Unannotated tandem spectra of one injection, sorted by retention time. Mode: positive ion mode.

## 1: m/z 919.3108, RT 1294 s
mass  abundance
860.6812  100
834.8116  61
818.7366  50
861.7325  43
834.1613  34
859.4689  29
900.9900  28
768.6832  22
902.8723  19
833.4381  18
902.1854  16
312.3340  15
856.8399  15
311.1080  14

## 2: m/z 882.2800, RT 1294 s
mass  abundance
237.0802  100
239.0768  55
238.0808  48
240.0781  11
163.0607  5
313.0966  5
311.0994  4

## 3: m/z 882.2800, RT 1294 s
mass  abundance
833.2181  100
832.3317  12
237.0344  7
239.1152  5

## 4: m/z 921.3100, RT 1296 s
mass  abundance
861.7053  100
860.7057  90
903.8590  81
835.8189  45
836.5961  37
862.7003  33
871.4684  29
902.7238  28
554.4580  27
621.2964  21
863.5401  18
492.4614  18
820.6398  17
892.0668  17

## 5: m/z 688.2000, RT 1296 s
mass  abundance
343.0163  100
361.0274  68
357.0687  58
344.0168  46
149.0452  41
342.0195  40
221.0851  39
345.0147  39
341.0189  38
223.0813  36
431.0875  27
363.0252  27
359.0630  27
358.0695  25

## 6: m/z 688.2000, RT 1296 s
mass  abundance
431.0997  100
433.1053  95
432.1300  64
430.1466  26
357.0777  20
429.1259  16
343.0706  12
359.0925  9
358.0789  9
356.1031  8
344.0618  7
355.0944  5
341.0506  5
670.8804  5

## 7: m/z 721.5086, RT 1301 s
mass  abundance
184.0740  100
91.9819  10
279.7772  9
621.0648  9
668.6879  9
617.4164  9
90.8993  9
126.9886  9
520.1578  9
355.1788  8
142.8839  8
387.6826  8
295.7681  8
384.0190  7

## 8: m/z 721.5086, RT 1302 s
mass  abundance
703.5604  100
661.4817  72
704.6066  45
663.3748  44
184.1660  30
685.2512  29
702.7962  26
686.4320  26
675.4080  24
591.5258  20
379.4306  19
619.6247  17
694.4642  17
465.3047  17

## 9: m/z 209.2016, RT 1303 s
mass  abundance
191.0602  100
149.1033  80
182.1908  62
167.1080  45
152.1924  38
192.1768  18
100.0944  12
124.1597  10
166.2099  8
181.2043  5
206.2340  5
113.1351  4

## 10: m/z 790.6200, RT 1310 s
mass  abundance
184.0419  100
185.0028  26
790.6143  13
186.0148  9

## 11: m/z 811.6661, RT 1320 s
mass  abundance
184.0775  100
753.6347  29
794.7468  25
752.6935  16
185.0398  15
629.6226  4

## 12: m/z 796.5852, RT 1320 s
mass  abundance
796.5759  100
655.5681  14
184.0740  13
745.5161  1
203.1788  1
95.0856  1
341.3080  1
93.0699  1
133.1014  1

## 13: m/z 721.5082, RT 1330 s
mass  abundance
184.0736  100
666.8423  48
619.8289  47
629.4004  43
629.8553  41
144.1148  40
696.5740  40
616.0275  39
443.2013  39
574.3322  38

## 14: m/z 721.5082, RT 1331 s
mass  abundance
703.2532  100
580.6033  74
661.5560  60
663.4055  43
704.4286  43
591.3666  27
636.3976  26
633.5010  24
551.4839  20
685.5399  19
477.2660  17
533.4314  17
589.3085  16
647.3249  16

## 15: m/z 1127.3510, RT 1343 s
mass  abundance
1110.8091  100
1092.6010  59
978.3248  57
1068.7585  55
1010.5623  53
1110.1169  44
831.4384  40
958.7401  34
1067.8486  34
1070.1191  34
1090.1023  33
1089.0026  32
873.6357  31
1042.8833  27

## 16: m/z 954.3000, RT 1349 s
mass  abundance
237.0801  100
238.0805  25
239.0765  18
311.0989  5
163.0610  4
223.0645  4

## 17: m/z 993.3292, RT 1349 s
mass  abundance
905.1262  100
975.8181  71
974.7102  21
831.0002  20
935.6191  20
932.4893  17
934.5746  16
907.6539  12
957.6447  10
933.5106  9
908.6521  9
976.9277  7
739.6317  7
929.7462  6

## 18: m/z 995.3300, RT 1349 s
mass  abundance
907.0612  100
936.6290  35
833.2076  32
829.6604  32
977.8273  23
906.3212  21
985.2037  21
741.6025  20
832.0806  19
910.4153  14
976.5980  14
951.5331  13
892.6662  13
932.6937  13

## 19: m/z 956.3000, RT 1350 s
mass  abundance
237.0801  100
239.0767  50
238.0808  42
240.0782  9
163.0610  6
223.0647  5
313.0959  5
311.0985  4

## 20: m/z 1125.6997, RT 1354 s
mass  abundance
1011.5778  100
955.5557  67
1067.7430  37
899.5849  27
474.3353  5
841.4326  5
772.5794  4

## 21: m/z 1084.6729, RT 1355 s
mass  abundance
1067.6871  100
1011.6262  22
1066.5991  5

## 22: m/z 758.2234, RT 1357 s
mass  abundance
281.0523  100
341.0191  69
299.0628  60
415.0385  56
149.0455  51
221.0852  48
355.0713  45
359.0300  43
225.0438  25
147.0663  20
429.0903  16
344.9777  14
239.0960  13
326.9669  11

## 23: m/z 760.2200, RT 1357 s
mass  abundance
281.0522  100
149.0453  81
299.0625  61
221.0850  57
341.0189  56
282.0528  40
359.0297  38
343.0167  37
417.0362  36
283.0493  35
342.0193  34
415.0380  34
355.0709  33
225.0437  32

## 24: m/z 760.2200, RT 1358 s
mass  abundance
505.1044  100
281.0529  84
504.1292  54
431.0964  46
503.1026  44
283.0445  42
282.0474  39
429.1091  36
430.0996  31
299.0302  14
355.0714  12
341.0258  11
343.0350  10
357.0772  9

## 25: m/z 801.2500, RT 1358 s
mass  abundance
184.0739  100
185.0768  11
415.1008  5
294.7296  5
729.6741  5
330.1193  5
283.9159  5
97.0899  4
397.0210  4
777.7925  4
271.0602  4
569.3621  4
274.7106  4
248.0577  4

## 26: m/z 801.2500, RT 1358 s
mass  abundance
184.0448  100
783.8517  16
185.0547  15
782.7340  15
548.4691  7
518.1611  7
743.4102  6
741.4806  6
564.3112  5
757.7051  5
519.2552  5
769.7527  5

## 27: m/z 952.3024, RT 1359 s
mass  abundance
903.1977  100
237.0355  11

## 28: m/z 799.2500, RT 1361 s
mass  abundance
184.0831  100
781.7540  23
739.6584  8

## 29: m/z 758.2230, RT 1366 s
mass  abundance
281.0521  100
341.0190  67
149.0454  53
299.0627  52
415.0380  51
221.0851  45
359.0298  41
355.0710  41
225.0438  24
147.0662  17
344.9777  16
429.0906  15
239.0958  12
326.9668  11

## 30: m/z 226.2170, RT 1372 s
mass  abundance
100.1041  100
86.1171  96
166.1143  70
167.1289  67
141.1472  50
208.1352  36
168.2201  24
169.1674  15
209.2417  13
150.1166  12
184.2392  7
180.2224  7
127.1674  6

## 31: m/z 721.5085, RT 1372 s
mass  abundance
184.0738  100
357.1503  71
202.8019  70
394.4380  69
270.0871  69
229.1627  69
426.3374  63
462.1763  62

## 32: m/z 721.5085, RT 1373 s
mass  abundance
721.5164  100
703.4922  9
661.2878  9
704.4669  5
685.4730  4
636.2679  3
591.4473  3
633.4838  2
637.1253  2
662.9694  2
693.0549  2
686.3391  2
663.7909  2
631.6683  2

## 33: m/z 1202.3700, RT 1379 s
mass  abundance
1142.7454  100
1184.8646  64
1184.1339  56
817.2222  47
835.9811  42
853.7546  41
837.8807  40
1143.7637  40
1090.1810  39
851.8397  28
837.0483  24
1109.8063  22
1100.8721  22
854.8771  20

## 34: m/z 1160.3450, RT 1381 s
mass  abundance
1142.9844  100
1101.2622  80
1102.5293  65
1112.2030  40
1020.8625  36
1135.8955  33
838.8182  31
1144.0660  31
613.5288  31
791.7155  29
812.7202  28
876.7332  25
1019.9988  25
960.9454  23

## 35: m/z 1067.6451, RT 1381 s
mass  abundance
955.5207  100
899.4587  81
843.3959  65
1011.5861  17
787.3307  8
440.2732  6
768.4769  6
867.0758  5
642.7521  5
377.1871  5
606.3547  5
394.9608  5
621.5544  5
235.0095  5

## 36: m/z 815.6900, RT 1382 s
mass  abundance
184.0224  100
185.0055  29
797.6891  26
186.0448  9

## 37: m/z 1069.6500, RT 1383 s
mass  abundance
957.5275  100
901.4658  82
845.4032  58
900.4626  35
844.4003  34
956.5267  26
1013.5914  21
789.3401  9
788.3373  7
843.3979  5

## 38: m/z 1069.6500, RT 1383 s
mass  abundance
1013.6541  100
1012.9725  30
957.5491  13

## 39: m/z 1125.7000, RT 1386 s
mass  abundance
1067.8593  100
1108.7542  51
1067.2542  43
1107.7740  38
1040.6139  26
1011.5979  26
1038.1462  17
1064.4565  17
1106.8817  17
1089.6699  16
809.7529  15
1076.2676  14
637.4084  13
1065.5677  12

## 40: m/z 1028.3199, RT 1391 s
mass  abundance
237.0801  100
238.0806  23
239.0765  14
223.0643  7
311.0990  5
163.0610  5

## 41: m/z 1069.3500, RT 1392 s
mass  abundance
1013.7170  100
1012.6578  15
957.7425  11
1014.8279  4
787.5739  4
957.1113  4

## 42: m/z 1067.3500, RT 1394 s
mass  abundance
1011.6541  100
955.7160  13

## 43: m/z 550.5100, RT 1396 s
mass  abundance
477.4123  100
476.3315  39
533.3499  38
532.1663  6
421.3384  4

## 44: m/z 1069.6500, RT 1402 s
mass  abundance
957.5274  100
956.5270  24
901.4659  20
1013.5924  12
900.4629  8

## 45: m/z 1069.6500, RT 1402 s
mass  abundance
1013.7655  100
1013.0984  29
957.6383  12

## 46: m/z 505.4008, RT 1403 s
mass  abundance
505.3977  100
487.3338  33
496.9117  31
497.5401  18
488.3742  17
407.3734  15
445.3693  7
447.3322  7
408.3902  5
431.2515  5
449.0142  4
253.1185  4
421.2983  4
469.3591  3

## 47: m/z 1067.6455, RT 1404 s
mass  abundance
955.5208  100
899.4592  21
1011.5857  12

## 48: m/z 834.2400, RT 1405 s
mass  abundance
355.0709  100
221.0850  75
357.0687  69
281.0520  58
356.0717  50
149.0453  49
299.0622  36
283.0494  25
341.0182  25
282.0524  24
285.0108  23
225.0439  22
417.0355  20
343.0167  20

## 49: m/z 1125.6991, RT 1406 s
mass  abundance
1107.8859  100
1067.9142  62
1108.8459  43
1067.0560  42
772.7721  33
1075.8971  33
1106.7960  31
771.5078  28
474.3223  19
1065.8083  19
637.3460  18
953.9702  18
1040.3657  17
547.3124  15

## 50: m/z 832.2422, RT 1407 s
mass  abundance
355.0710  100
281.0522  50
221.0851  48
299.0627  31
149.0454  27
341.0190  26
415.0382  25
285.0108  20
359.0300  17
225.0437  16
400.9858  13
239.0958  12
266.9998  11
147.0661  10

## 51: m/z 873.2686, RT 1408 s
mass  abundance
854.6812  100
309.2857  72
814.7480  64
855.7967  58
856.6616  55
813.5906  54
710.5692  53
837.1886  47
796.7549  46
788.4709  33
787.5121  25
535.3691  19
799.6922  19
812.6368  18

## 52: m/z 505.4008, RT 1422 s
mass  abundance
505.4071  100
496.9853  77
487.3467  31
488.3938  21
447.2802  13
445.1449  13
446.2893  12
406.8323  8
420.1682  6
417.2636  5
401.2748  5
297.2351  4
470.3022  3
320.1662  3

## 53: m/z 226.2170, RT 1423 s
mass  abundance
86.1173  100
166.1881  79
167.1211  60
141.1061  53
208.1741  35
168.1384  23
123.1664  17
184.1860  12
209.2155  8
155.1832  7
180.2086  7
182.2350  4

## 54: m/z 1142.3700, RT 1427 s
mass  abundance
1068.9708  100
1084.5457  96
614.7063  87
563.7264  65
1041.7397  58
1029.9386  57
1082.0404  56
836.7669  47
1057.0508  47
1106.7467  45
1014.7719  45
1060.6987  44
804.4542  42
1124.0729  42

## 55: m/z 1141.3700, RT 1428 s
mass  abundance
1123.9786  100
1085.9697  68
469.3706  61
1013.8302  51
1124.7595  49
634.2758  40
1097.2997  36
727.7932  35
1029.5546  35
1059.8191  34
1056.1003  30
1056.9640  26
756.7953  25
1083.3580  24

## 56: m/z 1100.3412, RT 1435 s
mass  abundance
1052.4937  100
1051.8883  44
1083.2467  6
756.3907  4

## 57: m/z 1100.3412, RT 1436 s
mass  abundance
1051.1229  100
1082.1893  5
1051.7764  5
755.6763  5

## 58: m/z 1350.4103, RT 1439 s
mass  abundance
1333.2346  100
1266.4846  81
1293.6965  80
1292.0828  55
1301.8141  53
1315.6113  52
1336.7141  46
1335.0338  42
1324.8712  41
1224.0969  39
1313.8120  37
428.9703  36
1127.7253  34
1334.0986  33

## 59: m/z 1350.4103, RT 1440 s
mass  abundance
1332.8916  100
1265.3892  64
1164.9601  64
1314.8335  49
1289.8833  47
1292.1083  37
1331.7902  36
1085.4286  32
1306.0649  30
1254.8400  28
1199.8783  26
1200.5212  26
1207.9545  25
1067.6931  24

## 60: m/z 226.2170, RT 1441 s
mass  abundance
86.0984  100
100.1230  99
166.1046  92
167.1720  66
141.1452  62
208.1198  46
168.2036  27
150.1423  17
123.0938  15
209.2202  14
169.1793  7
180.1952  6
185.0715  5
155.1624  5

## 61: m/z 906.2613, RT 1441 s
mass  abundance
355.0711  100
341.0190  92
221.0851  69
281.0522  57
359.0298  54
149.0454  42
225.0437  35
299.0627  33
429.0900  32
285.0108  25
415.0382  21
400.9858  20
239.0959  19
266.9998  15

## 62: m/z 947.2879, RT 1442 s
mass  abundance
184.0735  100
656.1227  40
625.4000  35
185.7856  35
115.8615  35
301.7017  35
667.4346  35
137.8555  33
310.0372  33
523.0403  33
341.7993  33
332.9557  31
392.3040  30
163.1323  30

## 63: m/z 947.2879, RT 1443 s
mass  abundance
929.3472  100
930.0458  90
889.5905  81
930.8479  80
886.9648  79
911.6826  78
864.9100  65
887.8938  59
861.9561  54
588.4586  49
912.6622  44
708.4651  35
928.3215  34
907.9435  31

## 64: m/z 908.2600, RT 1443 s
mass  abundance
221.0852  100
355.0711  92
341.0189  89
149.0455  75
281.0521  61
359.0300  60
357.0689  51
343.0164  47
225.0437  45
356.0718  44
342.0197  43
299.0629  38
285.0109  36
361.0269  32

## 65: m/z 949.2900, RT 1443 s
mass  abundance
931.8165  100
889.7494  46
888.7899  31
932.9094  30
930.8530  27
913.0538  22
864.8269  20
837.7175  19
863.7231  18
886.5451  17
913.7496  13
940.3878  12
890.9062  12
651.2994  11

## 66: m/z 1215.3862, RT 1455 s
mass  abundance
1197.9198  100
1131.2521  88
1198.9077  67
1083.7828  36
1156.0784  33
1177.8636  33
1180.6948  30
1157.6292  29
1156.7755  28
958.2892  26
1073.0717  21
1044.9004  20
1103.8920  20
835.9698  19

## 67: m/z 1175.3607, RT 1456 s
mass  abundance
237.0802  100
238.0806  21
239.0770  12
223.0655  8
207.0690  5
163.0607  5

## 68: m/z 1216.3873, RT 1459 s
mass  abundance
1200.6475  100
900.5835  77
1179.2754  47
1169.0210  46
1155.7871  44
983.0521  38
1199.5321  33
1102.6602  30
1022.8500  29
1010.8453  27
1181.9406  25
1033.7832  25
1158.6475  24
998.0616  24

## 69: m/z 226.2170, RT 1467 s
mass  abundance
100.1340  100
86.1208  100
166.1337  98
167.1926  64
208.2461  32
168.2003  28
209.2402  20
123.1571  17
72.1065  14
184.2017  8
140.0571  8
136.1172  4
184.9910  4

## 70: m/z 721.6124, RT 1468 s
mass  abundance
603.5364  100
469.3571  79
351.2534  25
217.0365  8
721.6063  8

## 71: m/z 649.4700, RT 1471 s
mass  abundance
649.4677  100
442.2971  18
441.2936  8
592.4023  6
443.3000  5
348.1819  5
347.1788  4
593.4059  3
386.2339  2
404.2452  2
385.2310  1
147.1175  1
403.2407  1
189.1647  1

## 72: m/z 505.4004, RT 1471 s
mass  abundance
487.2851  100
496.8269  88
488.3484  62
497.5241  47
447.1268  28
445.1457  26
281.1871  19
283.0850  18
253.0266  16
416.9603  15
469.2673  14
421.1824  13
282.2296  13
446.1860  12

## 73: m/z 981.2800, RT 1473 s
mass  abundance
429.0836  100
503.1059  80
504.1102  65
281.0615  62
430.0984  60
355.0612  48
356.0736  29
341.0009  25
282.0675  24
964.2579  16
342.1116  16
299.0130  10
963.2344  8
266.9573  7

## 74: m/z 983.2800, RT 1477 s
mass  abundance
221.0850  100
281.0519  92
149.0453  90
341.0184  64
299.0626  58
225.0435  52
355.0710  48
359.0290  47
343.0175  42
342.0193  41
282.0521  38
357.0689  36
356.0720  34
222.0857  32

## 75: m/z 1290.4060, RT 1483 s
mass  abundance
1238.9465  100
1255.7699  83
962.1160  55
1236.8285  55
911.1747  50
489.3175  49
1238.2178  48
1205.2798  37
1147.9396  36
1218.1234  31
1272.9343  25
1252.8877  23
1259.0645  19
1229.0187  19

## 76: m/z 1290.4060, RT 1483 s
mass  abundance
1232.6410  100
837.6551  78
1272.6609  74
1271.9651  72
897.0512  68
1199.5857  61
583.4530  55
633.6420  55
1231.0237  54
572.2545  48
976.6646  48
1235.9258  41
1205.3892  38
1228.4731  38

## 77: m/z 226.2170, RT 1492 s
mass  abundance
100.1030  100
86.0934  89
166.1363  83
167.1675  62
141.1218  51
168.1501  26
208.1754  23
123.1154  17
150.1806  15
209.1669  13
169.1318  10
140.1661  9
184.2152  9
180.1608  5

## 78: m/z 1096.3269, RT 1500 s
mass  abundance
1080.0139  100
1074.9919  49
1078.3583  42
887.5297  33
1080.9802  30
791.4170  25
757.1998  24
1076.9883  23
1036.0476  21
697.3590  17
1079.1530  17
751.5629  17
473.1313  17
1012.8468  16

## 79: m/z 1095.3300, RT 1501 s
mass  abundance
1075.7308  100
1077.7960  75
1077.0509  26
1059.1219  25
1078.8639  19
1010.7661  18
1035.8824  18
994.1275  17
1037.5575  15
1013.7634  12
1034.8583  12
765.2562  11
1022.7160  10
811.4459  10

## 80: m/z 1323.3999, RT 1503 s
mass  abundance
237.0803  100
238.0803  22
239.0768  10
223.0649  10
207.0704  7
163.0603  4

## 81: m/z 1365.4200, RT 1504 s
mass  abundance
1119.6354  100
1347.6564  90
1035.1082  73
1302.6277  68
1096.0774  61
819.5575  59
1305.2229  56
1203.1476  55
1041.4031  55
745.5217  38
1214.7979  36
1029.4906  34
874.8201  33
1072.3774  33

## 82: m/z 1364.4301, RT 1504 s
mass  abundance
1346.0986  100
1346.9663  54
1334.1311  30
1279.3966  29
711.6017  29
1263.1379  28
1304.9960  27
1359.9166  27
1078.6633  23
1221.3933  21
1091.6178  18
1329.0060  17
353.2777  17
588.5508  16

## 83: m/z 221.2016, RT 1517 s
mass  abundance
203.1957  100
162.1142  42
204.1996  42
161.0655  40
175.2051  20
193.2127  13
163.0562  12
177.1589  10
179.1496  10
151.0577  10
165.1237  8
173.1753  8
123.1606  7
208.9875  6

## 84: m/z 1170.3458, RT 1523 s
mass  abundance
519.2156  100
1114.7433  52
1154.0262  38
507.4895  38
877.6913  36
1153.0018  35
1063.7472  24
1058.7648  18
837.9649  17
1135.8217  15
1113.0187  14
1079.3070  13
893.5412  12
1136.7765  11

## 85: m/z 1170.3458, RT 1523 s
mass  abundance
1152.9556  100
1113.8473  97
1114.9681  79
519.4110  67
1069.0781  56
785.6651  49
962.9758  48
786.5546  34
1074.0083  31
1069.8860  28
1107.3383  24
351.2866  22
1087.9023  22
1134.0509  22

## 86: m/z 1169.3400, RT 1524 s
mass  abundance
1151.7573  100
1150.8147  54
519.2709  48
1113.6954  43
1110.2864  34
1057.9039  30
1111.2666  27
785.5496  24
1019.5474  24
913.7037  24
911.9076  21
1094.1835  20
1114.9248  18
661.2177  16

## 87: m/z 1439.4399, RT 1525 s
mass  abundance
811.8258  100
861.7386  99
1380.0405  98
1373.7297  73
1382.0665  69
1407.1742  59
1420.2686  49
1374.3506  46
1388.0822  45
1249.4943  42
1142.1246  42
1354.1285  35
1421.2954  24
845.5166  21

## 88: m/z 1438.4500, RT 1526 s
mass  abundance
1396.7694  100
1376.4169  99
1353.2664  96
1373.2920  95
1416.2854  93
1289.0576  76
1317.7794  74
1420.2024  71
1380.1309  67
1203.2433  64
1384.4991  63
1380.8969  61
1349.0762  56
1386.7755  52

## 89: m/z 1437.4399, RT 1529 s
mass  abundance
1419.2512  100
1401.7587  93
1380.1340  70
1352.4270  45
1406.0736  44
1218.3177  42
1287.5531  39
1373.8782  38
1390.2050  35
1420.1042  31
1092.3656  30
1392.2366  29
1345.2643  29
329.1672  25

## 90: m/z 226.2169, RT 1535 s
mass  abundance
100.1058  100
86.1162  82
166.0431  79
167.1173  62
141.0551  58
123.1065  20
208.1462  18
150.1269  14
209.2199  10
127.1212  10
169.2022  9
184.1867  7
58.0789  4

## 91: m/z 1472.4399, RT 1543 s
mass  abundance
1423.4592  100
1422.6578  55
1421.5157  10
1201.3518  7

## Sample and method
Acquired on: LTQ Velos ETD
Preparation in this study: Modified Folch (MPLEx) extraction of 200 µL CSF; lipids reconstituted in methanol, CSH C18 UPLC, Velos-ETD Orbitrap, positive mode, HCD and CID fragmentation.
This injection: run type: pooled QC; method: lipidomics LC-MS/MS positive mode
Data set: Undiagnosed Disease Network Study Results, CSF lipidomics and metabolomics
